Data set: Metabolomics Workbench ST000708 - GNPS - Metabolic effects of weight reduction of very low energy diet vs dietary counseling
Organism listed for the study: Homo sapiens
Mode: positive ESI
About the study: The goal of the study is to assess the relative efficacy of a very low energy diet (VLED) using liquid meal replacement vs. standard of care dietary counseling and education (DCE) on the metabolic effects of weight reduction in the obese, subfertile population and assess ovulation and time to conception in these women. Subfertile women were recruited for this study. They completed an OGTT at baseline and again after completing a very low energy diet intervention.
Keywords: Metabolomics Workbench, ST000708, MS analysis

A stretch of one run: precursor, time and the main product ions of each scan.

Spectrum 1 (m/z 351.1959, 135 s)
peaks = [
    (101.0646,52),
    (125.1011,58),
    (291.1925,67),
    (308.1524,114),
    (309.1483,114),
    (310.1702,1000)
]

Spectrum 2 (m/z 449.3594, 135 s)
peaks = [
    (329.2502,21),
    (403.3547,120),
    (413.3333,55),
    (413.3628,55),
    (431.3644,48),
    (449.3572,1000)
]

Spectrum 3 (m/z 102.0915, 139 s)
peaks = [
    (60.0477,1000),
    (60.0837,77),
    (102.0931,606)
]

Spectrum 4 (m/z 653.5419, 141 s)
peaks = [
    (59.0630,81),
    (184.0714,37),
    (185.0741,20),
    (371.2253,74),
    (480.8435,19),
    (510.8139,7),
    (546.3536,35),
    (593.4904,29),
    (635.4333,30),
    (636.2717,67),
    (636.3080,7),
    (653.5436,1000)
]

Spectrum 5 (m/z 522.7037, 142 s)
peaks = [
    (184.0738,403),
    (192.9857,103),
    (459.2459,318),
    (487.4094,492),
    (492.3030,659),
    (504.3341,1000),
    (505.4457,334),
    (505.4854,500)
]

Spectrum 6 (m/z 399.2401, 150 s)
peaks = [
    (101.0995,67),
    (168.1084,86),
    (174.9337,59),
    (199.0701,391),
    (256.9560,107),
    (256.9742,107),
    (299.1580,246),
    (321.2037,139),
    (338.9698,1000),
    (339.1768,41),
    (381.3217,87),
    (382.3366,87)
]

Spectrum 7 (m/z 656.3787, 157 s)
peaks = [
    (527.1842,69),
    (582.2449,82),
    (583.2468,328),
    (639.3094,1000)
]

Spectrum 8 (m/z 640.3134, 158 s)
peaks = [
    (338.0295,14),
    (339.0309,19),
    (395.1007,34),
    (471.1205,20),
    (472.1240,14),
    (527.1905,45),
    (528.1866,56),
    (528.1999,24),
    (583.2233,34),
    (583.2528,106),
    (584.2459,343),
    (640.3120,1000)
]

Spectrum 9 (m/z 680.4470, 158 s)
peaks = [
    (184.0705,135),
    (582.2469,59),
    (620.4100,40),
    (637.2982,10),
    (644.3406,31),
    (663.4447,42),
    (680.4390,1000)
]

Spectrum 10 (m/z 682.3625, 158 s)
peaks = [
    (525.1808,17),
    (581.2424,103),
    (637.2983,193),
    (682.3644,1000)
]

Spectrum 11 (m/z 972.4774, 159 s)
peaks = [
    (581.2374,176),
    (637.3041,1000),
    (638.3086,67),
    (654.3284,256),
    (972.4816,180)
]

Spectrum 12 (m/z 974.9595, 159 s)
peaks = [
    (581.2407,161),
    (637.3022,1000),
    (638.3129,120),
    (644.3161,41),
    (654.3303,145),
    (659.2849,807),
    (660.2903,65),
    (966.4362,40),
    (974.9557,565)
]

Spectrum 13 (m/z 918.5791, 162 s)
peaks = [
    (581.2432,291),
    (637.3013,1000),
    (918.5773,688)
]

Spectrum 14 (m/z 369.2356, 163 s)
peaks = [
    (88.1102,36),
    (147.1261,19),
    (197.1291,20),
    (225.1149,31),
    (295.1920,246),
    (309.2110,424),
    (309.2347,72),
    (327.2107,45),
    (352.2267,34),
    (369.2374,1000)
]

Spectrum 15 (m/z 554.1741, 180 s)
peaks = [
    (207.0310,112),
    (223.0633,245),
    (266.9992,213),
    (281.0491,233),
    (297.0820,51),
    (355.0693,693),
    (371.1005,1000),
    (519.1377,56),
    (537.1483,91),
    (554.1746,265)
]

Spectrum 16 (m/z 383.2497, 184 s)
peaks = [
    (323.2247,1000),
    (383.2529,364)
]

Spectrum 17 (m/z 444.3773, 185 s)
peaks = [
    (185.1135,44),
    (310.2162,154),
    (323.2246,261),
    (324.2295,1000),
    (342.2379,53),
    (383.2498,49),
    (384.2525,141),
    (384.2847,79),
    (427.3040,54),
    (444.3766,155)
]

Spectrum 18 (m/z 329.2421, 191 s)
peaks = [
    (80.9745,35),
    (98.9846,418),
    (174.9903,189),
    (176.9914,99),
    (250.9979,90),
    (252.9982,230),
    (270.1430,72),
    (312.1533,29),
    (329.2422,1000)
]

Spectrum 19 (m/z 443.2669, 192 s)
peaks = [
    (309.2073,540),
    (323.2238,1000),
    (383.2455,239),
    (383.2841,72),
    (443.2679,513)
]

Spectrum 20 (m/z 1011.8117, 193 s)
peaks = [
    (309.2085,48),
    (667.5146,839),
    (727.5316,102),
    (1011.8102,1000)
]

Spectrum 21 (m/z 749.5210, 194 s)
peaks = [
    (367.2890,40),
    (391.2080,73),
    (405.2311,63),
    (465.2525,396),
    (615.4567,149),
    (629.4795,93),
    (689.4934,1000),
    (749.5156,908)
]

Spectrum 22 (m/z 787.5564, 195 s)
peaks = [
    (184.0697,58),
    (309.2112,187),
    (383.2445,45),
    (401.2523,50),
    (443.2678,534),
    (443.3087,23),
    (503.1977,44),
    (635.4805,82),
    (653.4731,38),
    (653.5151,34),
    (695.4781,26),
    (695.4980,53),
    (727.4542,51),
    (727.5420,308),
    (787.5616,1000)
]

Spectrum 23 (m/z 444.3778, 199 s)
peaks = [
    (59.0641,1000),
    (121.0663,41),
    (165.0899,144),
    (175.9171,124),
    (185.1161,402),
    (203.1293,80),
    (277.2086,124),
    (309.2006,164),
    (310.2104,241),
    (315.1736,381),
    (323.2177,134),
    (323.2326,67),
    (324.2245,348),
    (324.2388,129),
    (349.3414,140),
    (384.2564,220),
    (409.3542,252),
    (427.3533,579),
    (427.3852,283),
    (444.3752,558)
]

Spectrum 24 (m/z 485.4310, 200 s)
peaks = [
    (83.0920,112),
    (83.1023,45),
    (100.1126,1000),
    (226.1571,110),
    (309.2254,172),
    (323.2491,132),
    (324.2282,191),
    (324.2413,88),
    (326.2908,383),
    (384.2555,144),
    (384.3276,240),
    (412.2766,248),
    (425.2376,303),
    (432.3809,153),
    (467.3586,159),
    (468.3493,441),
    (485.4352,413)
]

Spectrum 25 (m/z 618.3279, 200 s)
peaks = [
    (184.0744,20),
    (338.2324,13),
    (558.1320,34),
    (574.3877,17),
    (601.3633,44),
    (618.3315,1000)
]

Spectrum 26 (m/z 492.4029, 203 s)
peaks = [
    (100.1099,48),
    (102.1278,1000),
    (149.0207,50),
    (251.0447,141),
    (307.1083,267),
    (363.1714,514),
    (419.2325,220),
    (432.2552,61),
    (457.3515,40),
    (475.2953,618),
    (475.3704,57),
    (492.4012,535)
]

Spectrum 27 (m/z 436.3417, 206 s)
peaks = [
    (113.1287,103),
    (149.0234,846),
    (167.0345,266),
    (261.1521,104),
    (271.9762,53),
    (279.1619,188),
    (391.2827,949),
    (391.3131,96),
    (419.3069,132),
    (436.3476,1000)
]

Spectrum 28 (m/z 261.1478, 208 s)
peaks = [
    (54.9887,62),
    (98.9749,1000),
    (99.9796,310),
    (140.0052,236),
    (140.9640,79),
    (141.0007,129),
    (141.0095,62),
    (141.0340,227),
    (159.0358,146),
    (159.9957,146),
    (160.0371,168),
    (200.0543,45),
    (200.9403,45),
    (201.0630,194),
    (201.0913,60),
    (219.1229,47)
]

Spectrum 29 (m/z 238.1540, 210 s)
peaks = [
    (84.0828,274),
    (98.9770,42),
    (109.0999,53),
    (112.0529,82),
    (112.0631,30),
    (127.0879,29),
    (135.0961,29),
    (136.0534,39),
    (137.0372,69),
    (137.0706,63),
    (137.0952,40),
    (151.0804,31),
    (154.0535,35),
    (154.0659,52),
    (154.0930,45),
    (154.1023,108),
    (155.0884,160),
    (155.1242,53),
    (161.0665,64),
    (165.0945,72),
    (165.1303,54),
    (168.1146,99),
    (175.1273,34),
    (179.0854,94),
    (193.1579,35),
    (196.1053,323),
    (196.1417,300),
    (196.1525,193),
    (203.0989,157),
    (210.1601,86),
    (220.0870,38),
    (221.0922,63),
    (221.1369,239),
    (221.1522,184),
    (221.1750,63),
    (238.1547,1000)
]

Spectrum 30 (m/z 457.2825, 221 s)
peaks = [
    (323.2250,1000),
    (397.2668,235),
    (457.2819,873)
]

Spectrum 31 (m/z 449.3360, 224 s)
peaks = [
    (59.0625,581),
    (417.3373,51),
    (449.3402,1000)
]

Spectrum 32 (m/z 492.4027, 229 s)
peaks = [
    (102.1280,1000),
    (149.0187,53),
    (251.0459,83),
    (307.1046,97),
    (363.1718,242),
    (391.2868,54),
    (419.2331,169),
    (475.2963,361),
    (492.4005,654)
]

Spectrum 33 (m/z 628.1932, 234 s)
peaks = [
    (207.0316,59),
    (223.0628,222),
    (266.9990,188),
    (281.0506,189),
    (297.0829,80),
    (341.0184,172),
    (355.0683,1000),
    (371.1013,880),
    (429.0882,129),
    (445.1201,263),
    (593.1555,59),
    (611.1701,40),
    (628.1948,659)
]

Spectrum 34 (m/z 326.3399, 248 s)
peaks = [
    (59.0521,25),
    (59.0624,7),
    (86.0881,5),
    (88.1160,17),
    (102.0907,6),
    (117.0914,17),
    (126.0935,7),
    (164.9999,10),
    (171.1113,15),
    (183.1400,8),
    (197.0880,6),
    (199.1103,6),
    (199.1442,11),
    (207.0754,11),
    (209.1512,9),
    (209.1706,26),
    (225.0138,9),
    (225.1213,27),
    (251.1848,9),
    (256.2650,121),
    (266.1601,6),
    (266.1820,10),
    (266.2914,13),
    (267.1281,16),
    (284.1553,7),
    (284.1922,22),
    (291.2276,10),
    (309.1619,50),
    (309.2252,112),
    (309.2753,15),
    (326.3410,1000)
]

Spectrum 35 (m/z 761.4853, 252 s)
peaks = [
    (179.0990,24),
    (184.0715,160),
    (219.1737,585),
    (620.4800,42),
    (688.3932,67),
    (701.3128,44),
    (701.3862,120),
    (701.4303,58),
    (744.4523,71),
    (761.4820,1000)
]

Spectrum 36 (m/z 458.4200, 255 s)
peaks = [
    (88.1119,816),
    (285.1772,104),
    (286.1673,42),
    (336.1678,68),
    (398.2770,49),
    (398.3026,423),
    (398.3262,166),
    (405.3644,99),
    (428.3223,203),
    (458.4223,1000)
]

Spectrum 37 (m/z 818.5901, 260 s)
peaks = [
    (184.0718,117),
    (635.4626,28),
    (759.4531,51),
    (800.5782,191),
    (818.5853,1000)
]

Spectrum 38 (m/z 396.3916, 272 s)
peaks = [
    (57.0728,45),
    (59.0639,627),
    (83.0850,52),
    (101.0614,44),
    (303.3067,97),
    (321.3098,53),
    (338.3435,1000),
    (379.2439,58),
    (396.3904,468)
]

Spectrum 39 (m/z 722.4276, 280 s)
peaks = [
    (102.1280,158),
    (509.1845,30),
    (565.2515,20),
    (621.3058,375),
    (722.4279,1000)
]

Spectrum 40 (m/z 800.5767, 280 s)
peaks = [
    (184.0727,197),
    (782.5657,1000),
    (800.5755,600)
]
